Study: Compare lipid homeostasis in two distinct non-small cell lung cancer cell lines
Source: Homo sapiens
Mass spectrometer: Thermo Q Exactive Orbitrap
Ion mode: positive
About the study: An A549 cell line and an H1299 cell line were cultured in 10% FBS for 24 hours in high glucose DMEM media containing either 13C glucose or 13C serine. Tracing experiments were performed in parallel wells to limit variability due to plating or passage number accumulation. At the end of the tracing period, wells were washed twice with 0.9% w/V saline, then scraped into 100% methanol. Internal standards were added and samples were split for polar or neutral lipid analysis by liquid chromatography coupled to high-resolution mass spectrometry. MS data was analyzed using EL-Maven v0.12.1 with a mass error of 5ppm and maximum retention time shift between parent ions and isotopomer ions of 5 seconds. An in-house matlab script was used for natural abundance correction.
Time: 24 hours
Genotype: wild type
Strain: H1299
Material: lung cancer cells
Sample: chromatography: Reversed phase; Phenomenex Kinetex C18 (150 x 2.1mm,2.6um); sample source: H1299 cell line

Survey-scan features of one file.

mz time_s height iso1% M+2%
783.6307 836 3.5e6 - -
862.6321 836 2.2e7 55 60
865.6420 836 1.9e7 63 78
705.5531 836 5.3e6 38 27
747.5997 836 5.0e6 45 -
575.5404 837 6.2e6 36 7
702.5432 837 2.5e7 43 14
744.5904 838 6.3e7 45 -
540.5033 838 9.5e6 35 8
684.2028 838 9.1e6 58 37
829.6478 838 3.3e7 51 15
755.5690 839 9.5e6 40 43
764.6398 841 1.0e7 49 13
759.6498 841 2.5e7 60 82
755.6363 841 1.5e7 - -
763.6627 841 1.3e7 39 46
767.6762 841 4.1e6 64 97
749.6161 842 4.7e7 45 28
754.6331 842 7.8e6 - -
753.6297 842 7.6e6 - -
771.6896 842 3.7e6 56 79
746.6060 843 7.4e7 47 16
800.6166 843 2.7e7 50 39
770.5699 843 2.4e7 53 20
803.6265 843 1.8e7 47 55
680.4802 843 5.2e6 46 11
663.4538 843 1.1e8 47 11
776.5589 843 3.7e7 50 -
757.6422 843 2.3e7 73 -
779.5688 843 1.1e7 48 36
822.6499 843 3.5e6 - -
812.6164 844 4.5e7 - -
756.6379 844 1.5e7 - -
728.5591 844 8.5e6 43 15
818.6058 844 7.6e6 54 -
824.6566 844 3.7e6 - -
827.6666 844 3.3e6 60 61
770.6056 844 1.4e7 44 12
794.5702 844 7.7e6 51 -
1134.7886 846 4.8e6 70 29
752.5595 847 9.0e7 48 13
755.5692 847 1.6e7 36 27
774.5413 847 3.8e6 51 -
794.7094 848 3.6e7 52 12
765.6114 848 1.6e7 44 36
775.6453 848 9.3e6 71 103
773.6387 848 7.5e6 - -
779.6576 848 7.1e6 56 58
771.6305 848 6.1e6 43 -
770.6268 848 4.2e6 - -
780.5815 848 4.0e6 - -
787.6858 848 3.8e6 58 74
762.6011 848 3.0e7 47 14
794.6062 848 2.5e7 50 -
778.5749 848 1.7e7 - -
774.6428 848 7.5e6 - -
781.5850 848 6.9e6 43 59
783.6722 848 3.6e6 76 103
785.6534 848 3.5e6 58 28
581.5996 849 1.3e7 39 8
772.6207 849 1.3e7 - -
820.6214 849 1.1e7 48 -
599.6102 849 1.0e7 42 11
775.6313 850 5.2e6 40 -
773.6241 850 5.0e6 - -
838.6320 851 1.7e7 53 43
841.6420 851 1.1e7 54 64
851.6752 851 4.8e6 83 88
849.6686 851 3.9e6 85 -
845.6552 851 3.4e6 78 81
758.6084 853 8.3e6 64 70
746.5698 854 1.7e8 47 20
796.6217 854 1.1e7 44 17
822.6369 854 8.0e6 56 -
756.6027 854 6.9e6 - -
799.6323 854 6.1e6 46 36
754.5959 854 5.6e6 72 -
757.6059 854 5.5e6 - -
752.5883 854 4.5e6 69 -
605.5504 854 4.3e6 43 16
839.6935 854 3.6e6 48 -
811.6928 854 6.0e6 82 94
807.6791 855 1.5e7 61 54
825.6468 855 9.3e6 61 83
835.6805 855 5.6e6 58 92
815.7062 855 4.9e6 64 67
788.6171 855 3.2e8 53 30
791.6263 855 1.1e8 49 46
800.6559 855 4.9e7 - -
801.6593 855 4.8e7 - -
803.6660 855 4.5e7 65 67
802.6626 855 4.4e7 - -
798.6494 855 4.3e7 - -
799.6525 855 4.0e7 - -
796.6425 855 2.9e7 - -
797.6458 855 2.8e7 - -
796.5852 855 1.7e7 - -
833.6740 855 4.6e6 72 -
824.6436 855 4.5e6 - -
810.5978 857 9.1e6 48 16
797.5886 857 7.3e6 43 26
811.6690 857 8.7e6 - -
813.6759 857 3.6e6 47 82
812.6724 859 4.2e6 - -
772.5858 859 9.4e6 46 37
867.6581 859 7.9e6 59 68
972.7353 860 8.3e6 68 21
984.7755 860 4.0e6 54 69
828.6785 861 1.0e7 - -
814.6326 862 8.2e7 52 56
817.6422 862 4.8e7 59 76
829.6819 862 1.1e7 73 78
827.6752 862 1.0e7 - -
826.6718 862 1.0e7 - -
824.6651 862 8.9e6 - -
825.6687 862 8.3e6 - -
833.6953 862 4.9e6 53 50
836.6141 862 3.7e6 58 -
878.8173 863 5.6e6 - -
754.5751 864 5.7e6 43 -
822.6012 865 5.6e6 - -
613.5506 865 3.5e6 42 -
864.6485 868 1.2e7 61 64
799.6695 868 3.8e6 45 26
758.2225 869 6.4e6 70 50
780.5909 870 1.5e7 49 19
890.6642 872 4.0e6 62 85
893.6742 872 3.7e6 82 84
565.5669 873 2.6e7 41 8
822.6377 873 5.7e6 54 -
730.5750 875 1.4e7 45 17
759.6589 876 4.1e6 75 -
783.6007 876 3.9e6 44 55
603.5720 877 2.3e7 41 8
748.6219 877 1.7e7 42 13
751.6319 877 7.3e6 48 42
802.6325 877 6.1e6 52 37
761.6655 877 5.0e6 57 88
568.5348 877 2.3e7 40 7
1136.8046 878 6.7e6 71 24
772.6221 879 1.7e7 48 -
824.6531 879 8.1e6 49 32
827.6630 879 6.3e6 51 65
919.8489 879 4.8e6 - -
837.6966 879 3.7e6 56 85
816.6988 882 9.6e6 - -
820.7157 882 8.9e6 - -
818.7088 882 8.1e6 - -
822.7225 882 5.6e6 - -
830.7489 882 4.8e6 54 72
828.7421 882 4.4e6 - -
810.6823 882 6.2e6 57 21
784.6670 883 7.4e6 - -
785.6718 883 6.9e6 51 -
777.6477 884 6.3e6 46 48
774.6376 885 1.2e7 51 21
787.6689 885 1.5e7 50 19
806.6067 885 1.0e7 52 25
780.5908 885 7.5e6 - -
813.6852 888 5.9e7 54 36
822.7408 888 4.7e7 50 13
609.6308 888 3.0e7 43 8
627.6415 888 3.0e7 44 9
817.6984 888 1.5e7 - -
819.7050 888 8.8e6 - -
825.7248 888 5.8e6 63 101
821.7153 888 4.6e6 - -
649.6233 888 3.4e6 42 8
823.7199 889 4.5e6 73 -
829.7378 889 4.5e6 - -
835.6667 889 3.3e6 54 32
848.6529 890 4.5e6 56 -
551.5035 891 6.1e6 44 10
866.6641 893 5.3e6 55 49
895.8656 893 4.0e6 47 56
905.8990 893 4.0e6 73 97
891.8522 893 4.0e6 82 -
974.7511 895 1.5e7 57 20
986.7911 895 4.4e6 56 57
980.7712 895 3.9e6 53 26
824.6530 897 3.5e6 53 19
635.6333 897 3.4e6 - -
821.6650 897 3.3e6 57 51
625.5998 898 1.1e7 65 -
816.6483 898 9.5e6 51 50
629.6131 898 8.2e6 42 -
631.6199 898 4.4e6 48 -
637.6398 898 3.9e6 59 -
627.6065 899 1.2e7 46 -
615.5663 899 1.2e7 44 -
612.5563 899 1.0e7 44 20
590.5627 899 9.7e6 62 -
623.5932 899 8.1e6 - -
594.5760 899 7.2e6 41 -
624.5965 899 6.7e6 - -
893.8589 899 5.1e6 - -
617.5729 899 4.7e6 46 -
622.5898 899 4.6e6 - -
621.5864 899 4.4e6 - -
596.5827 899 4.3e6 52 -
582.5358 899 4.2e6 49 -
580.5293 899 1.1e7 40 -
592.5694 899 9.9e6 48 -
588.5560 899 7.4e6 - -
589.5594 899 5.5e6 - -
587.5527 899 3.9e6 - -
586.5495 899 3.9e6 - -
577.5192 900 9.7e6 44 18
832.2411 903 3.5e6 79 57
846.6772 904 4.6e6 - -
847.6805 904 4.4e6 62 65
842.6638 905 4.6e6 57 107
655.6033 906 3.9e7 45 11
660.5582 907 6.2e6 42 -
638.5746 907 1.5e7 40 16
620.5662 907 6.6e6 39 9
876.8020 908 2.3e7 62 23
641.5820 908 1.1e7 44 43
606.5448 908 6.0e6 45 -
801.6847 909 4.5e6 48 26
603.5348 909 4.5e6 42 24
850.6326 909 3.8e6 54 36
808.6220 911 6.8e6 50 22
823.7585 919 5.1e6 37 57
835.7983 919 3.4e6 67 92
593.5980 921 1.7e7 41 9
812.6980 922 1.6e7 54 17
818.7181 922 1.3e7 51 57
822.7322 922 6.1e6 53 74
794.6870 922 5.2e6 53 20
800.7072 922 4.6e6 52 56
832.7648 922 4.1e6 59 80
828.7513 922 3.9e6 64 105
826.7446 922 3.4e6 57 -
631.6032 923 3.4e7 41 9
596.5659 924 3.4e7 40 8
681.6188 924 2.0e7 45 10
822.7548 924 7.9e6 - -
636.5583 924 6.6e6 40 7
664.5921 924 4.0e6 41 10
655.6725 934 4.6e7 46 11
637.6621 934 4.2e7 46 11
815.7005 934 3.6e7 54 26
677.6543 934 7.7e6 43 10
819.7130 934 3.9e6 - -
654.6664 935 3.4e6 - -
634.6320 935 4.3e6 48 -
648.6292 936 5.2e6 50 71
652.6426 936 4.6e6 48 -
630.6186 936 4.5e6 51 -
654.6495 936 3.4e6 - -
579.5350 941 5.2e6 41 8
904.8329 950 7.0e6 68 -
852.6489 954 5.0e6 53 26
699.6779 963 4.2e6 51 13
902.8177 968 7.3e6 65 -
861.8142 968 6.9e6 71 93
859.8076 968 6.1e6 82 -
865.8273 968 4.9e6 64 79
857.8009 968 4.1e6 - -
858.8043 968 3.9e6 - -
869.8407 968 3.8e6 78 110
873.8540 968 3.8e6 71 83
850.7782 968 3.4e6 - -
852.7844 973 4.4e6 - -
848.7710 974 1.2e7 63 -
851.7811 974 7.7e6 - -
785.7393 977 3.4e7 52 15
650.6450 988 5.4e6 48 53
632.6343 988 5.0e6 50 51
830.6646 994 3.9e6 51 41
647.4588 1006 3.8e6 47 10
887.8300 1016 3.8e6 75 106
878.8002 1022 3.7e6 - -
877.7969 1024 6.2e6 - -
874.7868 1024 5.8e6 63 -
841.8021 1042 2.6e7 56 17
768.7078 1042 3.6e6 50 14
699.5958 1048 4.1e6 47 10
794.7236 1074 1.2e7 - -
795.7267 1077 6.9e6 - -
668.6340 1106 5.7e6 52 21
673.5892 1107 3.4e6 48 -
820.7392 1108 1.8e7 56 17
869.8241 1123 3.4e6 19 -
867.8176 1126 1.9e7 59 -
846.7550 1148 8.9e6 59 19
826.7806 1150 4.2e6 - -
824.7707 1152 6.8e6 - -
825.7750 1152 6.5e6 - -
893.8328 1153 1.3e7 61 -
882.7340 1159 5.3e6 69 21
744.6654 1168 4.3e6 - -
746.6719 1168 4.2e6 - -
714.6182 1168 3.8e6 53 14
813.7704 1169 3.5e7 55 -
815.7763 1171 5.7e6 - -
818.7250 1173 3.4e6 - -
